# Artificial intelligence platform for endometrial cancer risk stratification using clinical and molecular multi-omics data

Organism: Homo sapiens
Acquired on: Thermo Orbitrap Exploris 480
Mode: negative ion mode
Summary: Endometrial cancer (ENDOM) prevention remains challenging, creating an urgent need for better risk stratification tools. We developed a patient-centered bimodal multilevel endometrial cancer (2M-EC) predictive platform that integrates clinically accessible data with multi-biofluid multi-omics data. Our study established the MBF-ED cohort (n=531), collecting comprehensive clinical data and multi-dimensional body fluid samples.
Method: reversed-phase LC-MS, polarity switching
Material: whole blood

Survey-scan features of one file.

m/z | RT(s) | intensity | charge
313.078 | 455 | 3.6e6 | 1
297.047 | 455 | 3.6e6 | -
101.934 | 455 | 1.8e6 | -
189.140 | 455 | 1.2e6 | -
74.991 | 455 | 1.0e6 | -
461.311 | 455 | 7.9e5 | -
78.959 | 455 | 7.8e5 | -
93.001 | 455 | 6.8e5 | -
298.047 | 455 | 6.2e5 | -
359.184 | 456 | 5.2e6 | 1
205.160 | 456 | 3.5e6 | 1
385.205 | 456 | 3.1e6 | 1
362.158 | 456 | 2.8e6 | 1
381.165 | 456 | 2.5e6 | 1
607.349 | 456 | 1.9e6 | 1
233.191 | 456 | 1.8e6 | 1
345.168 | 456 | 1.7e6 | 1
519.317 | 456 | 1.5e6 | 1
211.170 | 456 | 1.4e6 | 1
335.140 | 456 | 1.3e6 | -
259.155 | 456 | 1.1e6 | 2
345.145 | 456 | 1.1e6 | -
211.134 | 456 | 9.9e5 | -
231.175 | 456 | 9.2e5 | -
337.238 | 456 | 7.7e5 | -
243.953 | 456 | 7.1e5 | -
384.140 | 456 | 6.1e5 | -
432.213 | 456 | 5.6e5 | -
149.134 | 456 | 8.8e5 | -
473.311 | 457 | 1.1e6 | 1
266.145 | 457 | 8.0e5 | 2
354.248 | 457 | 5.6e5 | -
361.238 | 458 | 1.7e6 | 1
321.168 | 458 | 9.1e5 | -
183.139 | 458 | 7.6e5 | -
324.143 | 458 | 7.2e5 | -
391.179 | 458 | 6.0e5 | -
295.191 | 458 | 3.8e6 | 1
297.169 | 458 | 1.0e6 | -
336.160 | 458 | 8.2e5 | 2
300.143 | 458 | 7.3e5 | -
451.216 | 458 | 6.1e5 | -
317.174 | 458 | 5.9e5 | -
275.165 | 459 | 2.6e6 | 1
389.270 | 459 | 1.7e6 | 1
580.292 | 459 | 8.9e5 | -
247.170 | 460 | 3.8e6 | 1
227.202 | 460 | 2.0e6 | 1
341.233 | 460 | 1.2e6 | 1
609.364 | 460 | 1.2e6 | 1
263.129 | 460 | 9.9e5 | -
471.348 | 460 | 5.7e5 | -
346.975 | 460 | 3.6e6 | 1
375.194 | 460 | 1.5e6 | -
497.944 | 460 | 1.2e6 | -
168.989 | 460 | 9.9e5 | -
197.082 | 460 | 9.7e5 | -
411.237 | 460 | 7.7e5 | -
280.983 | 460 | 7.0e5 | -
256.628 | 460 | 6.7e5 | -
218.986 | 460 | 6.7e5 | -
551.395 | 460 | 6.6e5 | -
512.269 | 461 | 5.3e6 | 1
534.250 | 461 | 2.5e6 | 1
455.317 | 461 | 1.4e6 | 1
263.202 | 461 | 9.6e5 | -
437.237 | 461 | 9.2e5 | 1
296.632 | 461 | 9.2e5 | 2
491.285 | 461 | 7.5e5 | -
409.221 | 461 | 6.8e5 | -
445.296 | 461 | 6.4e5 | -
241.181 | 462 | 7.5e5 | -
621.327 | 462 | 5.4e5 | -
431.280 | 462 | 1.2e6 | 1
127.001 | 462 | 1.2e6 | -
485.329 | 462 | 7.6e5 | -
423.275 | 462 | 6.2e5 | -
205.123 | 462 | 5.5e5 | -
281.139 | 463 | 4.4e6 | 1
611.380 | 463 | 2.3e6 | 1
257.176 | 463 | 1.9e6 | 1
469.333 | 463 | 1.2e6 | 1
316.936 | 463 | 8.6e5 | -
314.939 | 463 | 8.4e5 | -
342.228 | 463 | 7.2e5 | -
345.243 | 464 | 2.5e6 | 1
507.223 | 464 | 1.2e6 | 1
223.207 | 464 | 7.6e5 | -
476.279 | 464 | 5.8e5 | -
550.315 | 464 | 5.8e5 | -
333.207 | 464 | 5.2e6 | 1
221.131 | 464 | 4.3e6 | 1
413.291 | 464 | 3.8e6 | 1
277.144 | 464 | 2.9e6 | 1
411.202 | 464 | 2.5e6 | 1
220.147 | 464 | 1.8e6 | -
453.232 | 464 | 1.8e6 | 1
265.181 | 464 | 1.3e6 | 1
323.186 | 464 | 1.2e6 | -
290.912 | 464 | 7.8e5 | -
435.273 | 464 | 7.4e5 | -
337.167 | 464 | 7.1e5 | 2
355.189 | 464 | 6.4e5 | -
219.139 | 465 | 1.4e6 | -
265.148 | 465 | 6.3e5 | -
651.375 | 465 | 6.2e5 | -
449.244 | 465 | 5.5e5 | -
331.189 | 466 | 3.8e6 | 1
473.289 | 466 | 3.4e6 | 1
556.331 | 466 | 2.8e6 | 1
458.229 | 466 | 1.9e6 | 1
451.306 | 466 | 1.8e6 | -
291.197 | 466 | 1.8e6 | 1
461.204 | 466 | 1.1e6 | -
459.274 | 466 | 1.0e6 | 1
476.262 | 466 | 8.7e5 | 1
487.272 | 466 | 5.5e5 | -
483.296 | 466 | 3.8e6 | 1
469.257 | 466 | 1.7e6 | 1
495.278 | 466 | 9.0e5 | 1
491.239 | 466 | 7.5e5 | -
425.267 | 466 | 5.7e5 | -
475.327 | 467 | 3.7e6 | 1
297.207 | 467 | 2.5e6 | -
315.254 | 468 | 3.2e6 | 1
465.263 | 468 | 6.7e5 | -
397.223 | 468 | 5.7e6 | 1
347.163 | 468 | 5.2e6 | 1
525.252 | 468 | 1.9e6 | 1
262.123 | 468 | 1.8e6 | 2
431.280 | 468 | 1.8e6 | 1
448.933 | 468 | 1.4e6 | -
499.308 | 468 | 1.2e6 | 1
409.221 | 468 | 1.0e6 | -
230.155 | 468 | 8.8e5 | -
369.144 | 468 | 6.9e5 | -
491.338 | 468 | 6.9e5 | -
419.316 | 469 | 3.9e6 | 1
401.306 | 469 | 2.8e6 | 1
383.295 | 469 | 1.1e6 | 1
351.217 | 469 | 8.5e5 | -
265.142 | 470 | 4.8e6 | 1
83.025 | 470 | 4.5e6 | -
307.189 | 470 | 2.5e6 | 1
321.207 | 470 | 1.5e6 | 1
267.196 | 470 | 1.5e6 | 1
251.126 | 470 | 1.3e6 | -
179.144 | 470 | 1.1e6 | -
331.176 | 470 | 1.0e6 | 2
268.117 | 470 | 1.0e6 | -
389.268 | 470 | 8.2e5 | -
283.228 | 470 | 7.5e5 | -
305.137 | 470 | 6.6e5 | -
526.315 | 470 | 5.2e6 | 1
452.278 | 470 | 4.2e6 | 1
121.029 | 470 | 3.2e6 | -
253.217 | 470 | 2.8e6 | 1
134.987 | 470 | 7.5e5 | -
357.207 | 470 | 6.6e5 | -
235.134 | 470 | 5.5e5 | -
347.003 | 470 | 5.5e5 | -
433.333 | 471 | 2.4e6 | 1
603.305 | 471 | 1.6e6 | 1
586.314 | 471 | 1.3e6 | -
275.165 | 471 | 9.9e5 | -
682.334 | 471 | 8.7e5 | 1
301.217 | 471 | 8.3e5 | -
241.181 | 472 | 3.7e6 | 1
243.196 | 472 | 1.6e6 | -
505.353 | 472 | 1.4e6 | -
239.165 | 472 | 1.7e6 | 1
469.333 | 472 | 1.3e6 | 1
345.207 | 472 | 9.2e5 | -
417.264 | 472 | 7.4e5 | 1
253.142 | 473 | 5.4e6 | 1
277.142 | 473 | 2.9e6 | 1
579.306 | 473 | 1.7e6 | 1
277.217 | 473 | 1.7e6 | 1
280.116 | 473 | 1.6e6 | -
299.186 | 473 | 1.5e6 | -
151.149 | 473 | 1.4e6 | -
239.126 | 473 | 1.2e6 | -
712.455 | 473 | 1.2e6 | -
256.117 | 473 | 9.9e5 | -
688.455 | 473 | 9.8e5 | -
149.133 | 473 | 9.2e5 | -
658.333 | 473 | 8.7e5 | 1
263.127 | 473 | 7.6e5 | -
449.290 | 473 | 7.3e5 | -
552.286 | 473 | 7.1e5 | -
281.619 | 473 | 6.7e5 | -
453.301 | 473 | 5.6e5 | -
332.905 | 473 | 5.5e5 | -
347.259 | 474 | 5.3e6 | 1
343.228 | 474 | 1.4e6 | 1
562.315 | 474 | 1.1e6 | 1
215.165 | 474 | 1.0e6 | -
334.902 | 474 | 6.0e5 | -
584.232 | 474 | 5.5e5 | 1
435.311 | 475 | 3.0e6 | 1
